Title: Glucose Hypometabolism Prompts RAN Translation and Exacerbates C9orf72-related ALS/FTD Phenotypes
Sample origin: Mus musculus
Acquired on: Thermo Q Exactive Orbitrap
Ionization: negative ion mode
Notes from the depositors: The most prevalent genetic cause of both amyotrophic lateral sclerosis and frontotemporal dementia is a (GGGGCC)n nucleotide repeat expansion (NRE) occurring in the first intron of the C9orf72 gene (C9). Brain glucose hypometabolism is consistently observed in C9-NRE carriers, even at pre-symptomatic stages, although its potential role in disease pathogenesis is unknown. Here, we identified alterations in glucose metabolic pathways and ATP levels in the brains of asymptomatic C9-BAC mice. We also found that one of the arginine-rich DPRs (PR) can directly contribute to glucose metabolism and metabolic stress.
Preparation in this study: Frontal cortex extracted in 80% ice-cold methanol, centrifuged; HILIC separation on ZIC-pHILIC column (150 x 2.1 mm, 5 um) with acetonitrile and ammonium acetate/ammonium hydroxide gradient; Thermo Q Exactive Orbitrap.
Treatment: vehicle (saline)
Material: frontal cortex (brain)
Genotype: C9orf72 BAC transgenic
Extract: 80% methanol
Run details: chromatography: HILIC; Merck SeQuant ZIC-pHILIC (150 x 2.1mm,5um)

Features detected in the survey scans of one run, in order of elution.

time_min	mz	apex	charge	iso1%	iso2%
16.43	135.056	1.5e4	-	-	-
16.45	209.934	2.5e4	-	-	-
16.45	128.072	1.6e4	-	-	-
16.50	616.890	1.5e4	-	-	-
16.52	89.027	1.9e4	-	-	-
16.52	234.983	1.3e4	-	-	-
16.54	352.105	1.9e4	-	-	-
16.59	174.955	1.2e5	-	-	-
16.59	158.993	6.0e4	-	-	-
16.59	233.924	5.1e4	-	-	-
16.59	391.021	3.3e4	-	-	-
16.59	125.900	2.8e4	-	-	-
16.59	111.028	2.0e4	-	-	-
16.59	312.899	1.5e4	-	-	-
16.61	125.044	3.6e4	-	-	-
16.61	119.030	3.4e4	-	-	-
16.61	141.011	2.6e4	-	-	-
16.61	280.957	1.7e4	-	-	-
16.61	351.860	1.5e4	-	-	-
16.61	130.042	1.3e4	-	-	-
16.63	180.066	1.6e4	-	-	-
16.63	194.046	1.4e4	-	-	-
16.66	173.957	1.8e5	-	-	-
16.68	119.038	5.0e4	-	-	-
16.68	237.950	2.6e4	-	-	-
16.68	144.975	1.7e4	-	-	-
16.70	173.118	1.5e4	-	-	-
16.73	121.041	1.5e4	-	-	-
16.73	195.030	1.4e4	-	-	-
16.75	174.962	3.0e4	-	-	-
16.75	223.025	2.4e4	-	-	-
16.75	254.015	1.4e4	-	-	-
16.77	391.908	2.5e4	-	-	-
16.77	196.910	1.7e4	-	-	-
16.77	224.023	1.4e4	-	-	-
16.82	310.956	2.0e4	-	-	-
16.82	83.014	1.3e4	-	-	-
16.84	286.912	7.4e4	-	-	-
16.84	236.953	4.1e4	-	-	-
16.84	125.900	3.3e4	-	-	-
16.84	234.921	2.8e4	-	-	-
16.84	154.960	1.5e4	-	-	-
16.84	251.020	1.3e4	-	-	-
16.84	287.911	1.3e4	-	-	-
16.86	179.035	3.7e4	-	-	-
16.86	94.993	1.4e4	-	-	-
16.86	211.097	1.4e4	-	-	-
16.88	119.030	3.3e4	-	-	-
16.88	162.983	2.6e4	-	-	-
16.93	313.931	1.6e5	-	-	-
16.93	141.012	1.7e4	-	-	-
16.95	204.970	3.7e4	-	-	-
16.98	100.985	5.7e4	-	-	-
16.98	233.978	5.6e4	1	22	-
16.98	141.021	2.6e4	-	-	-
16.98	126.905	1.7e4	-	-	-
16.98	293.945	1.7e4	-	-	-
16.98	364.889	1.5e4	-	-	-
16.98	177.032	1.5e4	-	-	-
17.00	315.927	2.1e4	-	-	-
17.00	89.046	1.6e4	-	-	-
17.04	137.036	9.4e4	-	-	-
17.04	142.996	6.8e4	-	-	-
17.04	143.991	2.1e4	-	-	-
17.04	283.028	1.3e4	-	-	-
17.04	149.061	1.3e4	-	-	-
17.07	110.025	1.8e5	-	-	-
17.07	116.972	4.8e4	-	-	-
17.07	143.021	3.6e4	-	-	-
17.07	141.011	3.0e4	-	-	-
17.07	119.000	2.1e4	-	-	-
17.07	368.977	1.8e4	-	-	-
17.07	199.097	1.6e4	-	-	-
17.09	416.972	1.4e4	-	-	-
17.11	364.960	2.8e4	-	-	-
17.11	237.004	2.6e4	-	-	-
17.11	470.895	2.0e4	-	-	-
17.11	516.931	1.9e4	-	-	-
17.11	148.040	1.7e4	-	-	-
17.11	97.029	1.4e4	-	-	-
17.13	130.059	1.4e4	-	-	-
17.16	154.947	1.3e5	-	-	-
17.16	314.930	2.7e4	-	-	-
17.16	286.974	2.3e4	-	-	-
17.16	556.869	1.7e4	-	-	-
17.16	427.018	1.6e4	-	-	-
17.16	295.920	1.6e4	-	-	-
17.18	328.984	3.1e4	-	-	-
17.18	125.900	2.3e4	-	-	-
17.20	334.969	2.1e4	-	-	-
17.20	270.889	1.7e4	-	-	-
17.20	198.077	1.5e4	-	-	-
17.20	185.045	1.4e4	-	-	-
17.20	438.899	1.4e4	-	-	-
17.25	122.025	1.9e5	-	-	-
17.25	181.009	8.9e4	-	-	-
17.25	135.045	6.9e4	-	-	-
17.25	263.012	5.0e4	-	-	-
17.25	127.001	2.6e4	-	-	-
17.25	118.969	2.1e4	-	-	-
17.27	141.061	1.7e4	-	-	-
17.29	292.946	9.8e4	-	-	-
17.29	234.976	3.7e4	-	-	-
17.29	387.026	3.5e4	-	-	-
17.29	274.881	2.8e4	-	-	-
17.29	239.140	2.7e4	-	-	-
17.29	534.887	2.1e4	-	-	-
17.29	119.070	1.5e4	-	-	-
17.29	141.062	1.4e4	-	-	-
17.32	250.948	4.5e4	-	-	-
17.32	172.970	3.4e4	-	-	-
17.32	125.900	2.7e4	-	-	-
17.32	112.015	2.1e4	-	-	-
17.34	94.030	6.1e4	-	-	-
17.34	133.052	2.1e4	-	-	-
17.34	155.947	1.7e4	-	-	-
17.36	120.035	8.5e4	-	-	-
17.36	220.082	1.6e4	-	-	-
17.38	292.958	5.9e4	-	-	-
17.38	434.928	2.7e4	-	-	-
17.38	119.001	2.0e4	-	-	-
17.38	202.026	1.3e4	-	-	-
17.41	350.860	5.5e4	-	-	-
17.41	469.029	1.7e4	-	-	-
17.41	146.966	1.7e4	-	-	-
17.41	410.987	1.6e4	-	-	-
17.41	124.051	1.6e4	-	-	-
17.43	488.905	2.8e4	-	-	-
17.45	114.936	6.1e4	-	-	-
17.45	119.001	1.8e4	-	-	-
17.48	223.020	1.7e5	-	-	-
17.48	328.925	7.8e4	1	18	13
17.48	119.030	3.0e4	-	-	-
17.48	141.012	2.9e4	-	-	-
17.48	119.041	1.6e4	-	-	-
17.48	140.973	1.6e4	-	-	-
17.48	89.002	1.5e4	-	-	-
17.48	177.032	1.4e4	-	-	-
17.48	181.051	1.4e4	-	-	-
17.50	256.991	1.7e5	-	-	-
17.50	214.981	9.4e4	-	-	-
17.50	305.023	7.6e4	-	-	-
17.50	196.970	1.9e4	-	-	-
17.50	229.954	1.4e4	-	-	-
17.52	195.906	1.5e5	-	-	-
17.52	263.035	1.1e5	-	-	-
17.52	273.883	6.0e4	-	-	-
17.52	299.001	5.6e4	-	-	-
17.52	192.911	5.2e4	-	-	-
17.52	196.903	4.5e4	-	-	-
17.52	117.929	3.2e4	-	-	-
17.52	261.017	2.0e4	-	-	-
17.52	352.945	1.3e4	-	-	-
17.54	302.052	5.9e4	-	-	-
17.54	342.044	2.1e4	-	-	-
17.54	219.007	1.5e4	-	-	-
17.54	381.009	1.4e4	-	-	-
